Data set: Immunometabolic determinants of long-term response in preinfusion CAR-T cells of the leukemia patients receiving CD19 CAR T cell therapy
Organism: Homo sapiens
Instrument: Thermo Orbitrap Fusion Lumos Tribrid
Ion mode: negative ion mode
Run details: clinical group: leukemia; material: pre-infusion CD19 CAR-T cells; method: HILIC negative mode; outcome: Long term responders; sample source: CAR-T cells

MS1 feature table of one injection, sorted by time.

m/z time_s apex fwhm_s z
261.892 352 3.9e4 3 -
202.051 352 3.1e4 4 -
315.834 352 2.9e4 4 -
155.866 352 1.2e5 8 -
197.808 352 1.1e5 6 -
195.811 352 8.7e4 5 -
215.877 352 6.1e4 7 -
177.903 352 6.0e4 8 -
199.806 352 5.3e4 5 -
160.936 352 5.0e4 7 -
219.845 352 4.2e4 4 -
246.993 352 3.5e4 6 -
263.889 352 3.0e4 3 -
221.842 352 2.9e4 4 -
202.061 353 1.4e5 8 -
213.880 353 1.3e5 8 -
73.029 353 2.1e5 39 -
91.030 353 1.3e5 28 -
186.077 353 7.7e4 8 -
150.887 353 6.9e4 16 -
202.045 353 3.4e4 6 -
208.845 354 4.6e4 16 -
99.926 354 7.1e4 27 -
202.027 354 2.7e4 5 -
114.934 355 4.6e4 36 -
317.064 355 3.5e4 15 -
244.893 355 2.7e4 14 -
186.934 356 2.7e4 20 -
291.857 356 2.7e4 12 -
187.861 357 3.4e4 13 -
112.988 357 3.3e4 18 -
184.938 357 6.2e4 21 -
210.842 357 5.7e4 13 -
202.099 358 9.1e4 10 -
202.476 358 4.7e4 7 -
295.820 358 3.2e4 12 -
75.010 358 3.2e4 14 -
112.989 358 3.1e4 6 -
202.090 359 3.0e5 20 -
202.093 359 2.1e5 21 -
